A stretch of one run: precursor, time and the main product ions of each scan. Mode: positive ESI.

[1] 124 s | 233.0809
97.065=371
105.035=250
121.067=178
125.094=231
134.097=222
139.078=285
151.075=209
157.091=190
160.147=181
172.009=197
173.077=178
173.119=238
179.107=304
197.012=190
197.121=187
201.019=184
215.163=178
233.081=999

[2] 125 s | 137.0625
91.054=137
109.064=135
109.126=189
122.036=142
134.046=28
137.062=999

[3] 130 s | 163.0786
77.962=24
98.978=221
105.036=999
107.977=100
113.029=365
114.037=273
121.972=309
130.065=229
131.059=237
131.987=132
136.072=233
137.943=44
138.831=40
144.075=317
145.086=229
152.060=269
163.077=851

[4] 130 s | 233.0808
99.046=95
102.094=93
111.089=122
123.118=100
135.081=102
137.064=99
142.123=102
146.077=95
175.078=97
179.112=92
181.046=99
193.136=121
193.167=109
197.119=97
199.096=105
213.077=112
217.103=177
233.080=999

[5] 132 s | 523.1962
177.027=61
186.082=58
191.095=65
195.105=67
208.810=57
209.082=147
229.140=62
251.124=87
251.166=57
281.137=60
293.119=66
337.108=999
338.112=248
361.072=59
361.092=57
365.137=92
449.148=65
507.902=59

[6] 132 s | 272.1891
99.048=154
105.072=85
112.086=92
123.120=115
129.105=106
133.054=89
139.115=124
153.093=89
171.132=106
184.065=131
219.094=87
225.167=105
253.121=106
253.162=151
255.126=88
260.087=98
264.064=106
272.190=999

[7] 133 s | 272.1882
105.070=64
115.037=97
123.119=97
131.089=68
135.082=66
143.008=65
149.069=67
151.080=86
158.965=68
165.134=64
181.089=64
185.085=81
211.140=64
234.095=70
235.789=65
236.113=76
257.114=76
272.189=999

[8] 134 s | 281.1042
97.071=383
105.033=409
127.904=378
153.053=393
163.059=373
165.160=357
177.012=409
183.072=409
219.017=383
223.061=569
247.139=481
252.200=367
259.040=383
259.066=999
263.091=906
265.148=637
268.069=983
281.108=512

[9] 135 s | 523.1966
195.104=315
199.099=48
209.083=58
209.156=54
233.083=57
251.129=65
277.082=52
281.142=54
283.163=50
297.124=61
299.150=51
336.066=48
336.982=50
337.107=999
338.109=190
365.130=64
393.042=50
416.138=52

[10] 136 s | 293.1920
99.083=196
101.054=184
102.097=395
115.080=181
123.134=238
128.104=190
140.047=190
143.111=205
162.083=184
193.140=999
195.104=287
202.109=670
204.117=202
214.091=241
275.173=229
282.086=329
288.212=190
293.192=879

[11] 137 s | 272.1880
109.070=211
109.101=206
112.091=182
115.046=187
123.048=198
149.059=299
153.094=184
171.128=182
175.118=184
235.106=176
237.155=302
243.106=195
250.077=307
254.174=302
255.118=283
262.055=219
264.129=224
272.185=999

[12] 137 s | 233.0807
97.105=198
107.084=151
114.124=172
119.089=156
157.066=172
158.998=323
164.116=154
173.098=198
177.009=166
179.003=159
189.069=208
213.118=174
217.115=159
218.162=161
219.023=166
221.081=226
222.082=294
233.080=999

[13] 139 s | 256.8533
102.093=811
117.091=387
123.121=999
128.089=363
130.123=594
163.079=566
177.124=490
186.064=344
193.141=976
202.108=759
203.113=339
223.138=401
239.131=467
240.137=358
240.162=344
241.145=453
255.123=514
256.850=424

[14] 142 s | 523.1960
125.125=98
149.098=100
157.066=105
166.088=103
207.145=92
209.079=141
212.138=116
245.141=112
261.136=93
269.147=103
281.165=100
283.155=306
307.103=146
324.139=103
329.142=95
337.109=999
338.109=315
367.142=93

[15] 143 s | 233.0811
97.065=158
136.098=149
149.093=151
151.112=224
157.089=137
175.081=161
192.077=189
194.054=146
197.120=310
199.099=137
200.062=198
204.071=139
206.144=158
211.065=163
213.080=144
214.152=210
222.087=338
233.082=999

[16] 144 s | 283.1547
113.097=111
125.118=103
145.051=163
153.089=113
167.082=102
172.065=126
187.114=103
191.108=128
202.111=166
223.134=137
239.131=105
249.113=140
251.088=155
254.098=103
263.080=139
265.144=255
268.078=184
283.154=999

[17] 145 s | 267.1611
99.048=376
100.055=280
105.039=268
112.091=260
125.096=280
134.104=268
148.094=276
160.137=300
175.099=244
177.099=256
184.114=264
197.135=300
209.118=384
231.123=388
239.054=272
247.149=260
265.146=376
267.157=999

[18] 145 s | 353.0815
91.066=513
97.069=639
99.050=576
112.087=567
118.091=531
137.083=594
164.019=540
171.100=738
181.049=504
191.006=531
193.053=558
202.041=639
250.080=522
261.104=540
271.107=585
299.143=576
307.134=594
351.141=999

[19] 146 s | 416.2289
99.049=180
115.041=202
120.161=122
123.121=209
133.053=180
133.088=157
145.050=165
151.037=112
159.066=256
161.102=128
202.109=339
216.125=634
217.131=131
237.042=160
237.150=125
264.148=151
321.138=119
416.230=999

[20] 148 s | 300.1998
102.092=623
119.087=279
123.121=465
139.077=279
149.065=395
185.099=260
191.107=376
193.142=801
198.135=279
203.074=430
206.144=267
216.130=461
245.119=434
257.251=410
265.148=383
270.103=290
281.138=368
300.200=999

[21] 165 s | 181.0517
95.051=110
97.970=126
110.038=102
121.104=216
122.033=102
134.108=118
147.981=141
148.109=151
151.051=116
151.075=130
155.073=135
157.168=128
163.043=124
163.071=90
163.112=106
165.090=202
168.043=96
181.053=999

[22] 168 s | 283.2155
109.104=38
112.089=449
113.092=90
123.044=69
137.095=27
165.095=36
177.134=37
179.072=34
181.052=28
183.103=27
189.091=36
207.141=34
231.178=26
249.152=40
261.152=26
265.143=98
267.171=67
283.215=999

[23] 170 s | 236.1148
95.047=500
97.068=500
109.075=455
135.114=433
139.078=455
159.069=999
159.128=448
162.073=470
162.106=426
186.069=595
189.105=455
201.095=536
204.049=470
215.755=441
218.162=448
219.135=426
221.069=448
223.072=448

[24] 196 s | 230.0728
105.035=582
106.040=197
107.042=91
145.023=112
149.061=427
150.065=619
160.993=179
163.031=93
171.142=69
179.005=114
187.101=72
197.017=175
204.058=70
211.067=124
211.098=92
212.104=469
213.109=122
230.073=999

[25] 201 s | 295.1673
89.065=89
99.047=129
121.040=229
123.085=129
123.121=119
125.063=141
137.097=100
167.110=98
185.118=151
215.133=90
241.146=158
259.154=283
277.158=503
277.209=96
278.166=302
288.124=91
293.211=98
295.167=999

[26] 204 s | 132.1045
86.099=939
87.041=57
89.943=125
113.963=130
132.103=999

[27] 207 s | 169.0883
93.065=538
95.084=393
98.071=564
109.107=649
112.995=546
113.026=632
114.001=478
116.061=478
121.067=384
123.086=606
123.119=530
133.111=615
150.956=248
151.085=615
153.125=393
159.113=418
163.016=564
169.090=999

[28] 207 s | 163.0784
91.038=178
105.036=184
106.040=203
121.144=29
121.972=181
127.038=187
131.048=193
143.058=124
152.059=187
153.071=244
163.078=999

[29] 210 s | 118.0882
99.081=140
118.089=999

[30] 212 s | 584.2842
104.114=171
111.047=150
113.061=125
168.077=150
181.051=128
184.076=974
241.072=151
269.139=171
336.865=126
337.108=394
338.108=125
394.241=138
402.218=138
545.339=156
573.310=138
581.277=150
581.322=179
584.281=999

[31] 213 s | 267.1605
104.108=320
123.085=315
127.123=298
138.134=294
149.059=486
151.110=403
153.090=337
163.116=394
165.017=324
183.106=504
189.137=285
206.193=377
231.139=355
233.158=315
249.154=408
250.189=561
256.108=324
267.158=999

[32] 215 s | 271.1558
99.048=274
107.086=511
123.083=358
137.099=335
141.091=307
149.061=488
152.071=283
186.115=288
191.171=325
205.038=307
211.114=302
223.045=344
235.168=386
240.106=297
253.138=288
254.177=283
254.212=270
271.154=999

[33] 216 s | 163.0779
93.069=287
94.024=394
104.055=102
105.034=579
106.042=364
107.047=236
109.066=205
132.047=369
139.985=184
151.007=261
163.079=999

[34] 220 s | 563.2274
95.053=72
113.076=63
127.080=64
133.068=53
149.098=60
168.108=62
179.030=55
249.112=269
325.168=55
335.145=110
337.108=999
337.207=55
338.111=220
353.085=74
499.338=54
507.128=54
527.285=96
561.331=74

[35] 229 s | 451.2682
85.068=68
125.098=107
139.116=65
152.975=69
155.092=67
173.122=65
227.129=85
243.162=66
243.240=77
337.219=67
398.237=73
431.239=142
433.242=165
435.256=69
435.288=68
449.219=111
449.252=247
451.269=999

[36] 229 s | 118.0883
117.095=113
118.090=999
118.129=70
118.457=23

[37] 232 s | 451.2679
111.081=173
155.035=134
213.119=165
227.135=269
231.126=200
245.076=160
245.148=186
261.136=366
279.189=158
308.205=135
413.217=172
431.229=212
432.236=137
435.269=227
449.172=146
449.212=371
449.252=487
451.267=999

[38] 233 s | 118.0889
84.143=32
113.338=116
118.090=999

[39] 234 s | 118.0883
118.065=155
118.087=999

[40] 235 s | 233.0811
99.046=82
105.039=70
105.072=80
133.054=80
146.113=100
148.976=69
163.086=65
164.988=91
171.085=64
174.036=54
179.009=77
187.106=69
197.012=85
203.020=57
217.151=63
223.788=77
227.062=60
233.083=999

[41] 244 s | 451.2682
125.096=321
156.082=223
175.078=128
183.109=176
191.144=147
209.082=190
227.130=207
228.135=149
261.113=162
305.211=130
329.203=133
413.217=143
414.222=169
431.274=247
432.276=226
433.256=226
449.248=316
451.267=999

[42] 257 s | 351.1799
105.035=111
115.088=75
149.065=71
151.098=93
162.058=82
166.129=72
180.143=70
188.138=67
202.988=67
209.158=75
213.245=74
265.144=73
272.188=66
288.232=93
332.262=67
333.199=81
349.200=214
351.179=999

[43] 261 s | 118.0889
97.038=159
118.090=999

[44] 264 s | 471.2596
111.049=287
149.105=284
153.128=315
215.107=393
216.149=304
227.129=400
233.082=602
239.072=298
261.112=678
262.113=428
283.158=462
299.151=407
421.250=308
453.247=595
469.236=410
469.273=294
469.320=284
471.262=999

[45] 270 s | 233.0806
91.057=45
105.034=60
105.074=49
109.104=61
161.095=67
162.070=49
165.060=72
174.083=47
175.110=48
177.059=49
196.095=64
199.132=48
209.068=105
215.145=68
215.165=48
220.104=47
225.095=47
233.081=999

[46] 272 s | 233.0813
105.032=102
137.104=97
145.127=102
157.108=82
163.033=77
163.069=107
183.053=82
192.099=103
194.118=93
197.118=143
205.127=75
209.073=70
215.104=85
216.106=76
223.114=72
225.077=92
230.104=90
233.081=999

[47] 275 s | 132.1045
86.040=82
86.099=999
86.911=51
87.103=133
113.061=88
132.105=980

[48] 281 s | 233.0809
122.115=62
126.973=67
158.121=88
166.057=70
173.116=67
176.106=66
183.085=81
191.126=165
200.133=217
200.186=77
201.095=98
204.834=60
209.135=89
210.082=58
214.146=65
215.145=87
215.166=73
233.079=999

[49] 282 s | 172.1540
95.084=241
97.102=174
98.033=181
99.050=221
101.084=208
114.090=141
126.092=178
126.997=174
128.109=154
128.129=198
129.112=174
130.017=174
135.088=181
140.110=174
142.130=131
156.142=228
165.840=178
172.153=999

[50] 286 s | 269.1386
77.964=62
99.091=62
105.033=57
156.026=71
167.076=128
167.143=64
171.100=60
174.140=63
179.102=56
184.073=61
187.150=57
211.210=84
223.137=72
251.197=85
251.204=100
258.115=61
267.181=58
269.137=999

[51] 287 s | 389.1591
97.103=97
133.104=107
137.097=127
140.038=115
156.046=98
163.117=128
169.086=97
184.071=95
187.097=101
201.123=95
266.249=95
307.294=97
321.188=121
355.219=130
368.720=104
371.259=97
387.231=115
389.159=999

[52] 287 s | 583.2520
95.086=91
132.102=81
163.079=63
202.086=73
227.149=66
251.125=105
321.168=63
323.220=81
334.210=83
337.107=999
338.106=173
343.147=74
365.138=96
490.805=76
545.306=76
580.356=67
581.307=73
581.357=213

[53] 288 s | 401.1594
99.046=150
105.036=115
124.120=141
161.133=200
196.204=124
217.200=114
230.141=119
254.245=171
271.143=119
285.152=160
285.182=155
300.199=112
347.258=124
365.242=191
366.216=115
381.217=124
399.308=135
401.162=999

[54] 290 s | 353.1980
105.035=95
125.099=27
149.063=999
150.066=126
169.124=31
182.156=20
187.136=921
188.139=142
211.099=170
212.101=26
291.160=101
292.164=36
353.197=61

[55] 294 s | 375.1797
125.094=144
139.016=109
143.108=104
149.061=273
150.068=185
155.107=190
179.155=117
193.150=112
211.099=114
249.116=120
254.132=109
257.142=111
263.086=111
341.196=125
354.193=104
355.213=171
358.222=106
375.178=999

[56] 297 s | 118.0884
93.707=141
100.077=141
118.089=999

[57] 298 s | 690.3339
169.100=421
171.103=413
173.093=413
175.114=376
223.063=368
225.153=342
235.158=424
245.136=473
253.163=999
374.199=330
391.223=327
553.268=552
613.289=657
614.285=687
651.402=443
654.388=503
672.364=342
688.378=413

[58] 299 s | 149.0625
93.075=30
101.893=10
105.036=190
106.881=15
110.010=12
121.023=20
126.906=20
149.063=999

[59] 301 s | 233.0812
105.037=96
110.106=98
129.128=87
143.110=107
155.101=90
161.992=94
169.060=119
170.059=111
173.119=90
189.107=96
199.169=96
208.925=88
209.066=109
209.137=115
213.090=128
218.115=85
221.075=284
233.082=999

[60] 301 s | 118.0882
89.869=178
106.743=142
118.088=999

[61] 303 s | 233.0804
93.078=54
111.120=72
119.087=65
128.881=63
135.125=83
152.123=63
176.047=62
185.048=55
192.093=80
193.119=65
194.013=75
197.020=91
198.118=67
201.095=59
209.065=85
212.065=87
215.162=119
233.082=999

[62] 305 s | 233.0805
105.037=92
112.993=76
126.968=101
141.129=101
153.093=86
158.014=89
165.073=68
170.958=74
175.073=80
191.053=82
191.083=104
197.082=67
199.149=77
209.084=77
217.141=88
217.206=65
223.122=181
233.080=999

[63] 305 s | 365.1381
86.096=100
97.040=95
125.094=91
135.026=91
143.003=114
149.146=92
163.145=100
172.116=95
175.136=113
195.049=92
198.093=113
237.163=92
247.228=98
323.161=119
329.238=95
348.255=202
363.248=97
365.139=999

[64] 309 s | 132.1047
86.099=532
87.104=64
113.961=31
115.018=134
132.106=999

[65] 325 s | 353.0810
103.076=219
105.074=162
109.063=128
121.073=158
137.097=134
139.082=154
141.094=124
149.061=235
150.102=165
153.056=124
160.991=138
162.088=128
179.149=128
257.133=124
267.062=132
311.087=128
334.319=138
353.082=999

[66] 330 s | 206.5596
105.036=999
106.040=93
110.957=69
123.121=70
134.998=62
145.110=81
147.978=85
160.102=71
160.994=308
179.008=175
186.046=104
189.126=71
195.008=61
195.054=392
196.117=78
197.016=201
204.056=145
205.035=77

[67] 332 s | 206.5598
84.991=214
105.036=614
105.059=174
106.042=180
149.105=174
154.002=160
160.993=303
163.099=117
174.035=157
177.043=151
179.004=568
180.012=117
192.068=214
195.051=999
196.056=146
197.016=420
198.023=154
204.973=128

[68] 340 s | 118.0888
82.963=43
91.059=60
112.915=117
118.088=999

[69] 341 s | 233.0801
106.046=325
137.134=257
163.076=251
177.106=422
191.185=639
201.120=308
211.094=205
218.100=160
227.098=223
233.080=999

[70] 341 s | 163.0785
85.066=116
105.039=145
118.853=145
119.052=143
120.056=143
128.113=132
131.050=107
137.057=134
152.076=78
163.078=999

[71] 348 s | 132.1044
86.098=505
98.092=73
132.104=999

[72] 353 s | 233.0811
91.056=226
95.074=176
99.083=132
105.035=165
121.100=118
135.121=141
150.089=144
158.940=170
160.992=162
179.004=285
179.112=135
191.039=94
197.010=141
198.020=194
209.066=241
209.125=150
215.030=185
233.079=999

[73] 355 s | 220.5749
83.088=146
105.035=764
109.101=180
112.989=177
126.968=143
138.134=167
160.993=318
161.027=190
175.966=170
179.000=365
186.112=175
190.106=159
197.016=423
209.067=999
210.070=170
211.067=164
215.027=263
219.032=175

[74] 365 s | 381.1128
83.086=88
149.071=102
177.117=103
187.136=106
194.160=87
219.208=80
224.204=79
252.014=107
271.225=80
296.217=84
315.224=87
322.265=82
327.230=83
342.753=88
363.312=149
365.209=80
365.293=83
381.114=999

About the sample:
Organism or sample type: Homo sapiens
MS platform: maXis
Preparation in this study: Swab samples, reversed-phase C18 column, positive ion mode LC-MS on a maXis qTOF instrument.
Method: C18 column, positive mode, maXis
Material: skin swab, head
Study: Surferbiome Morocco
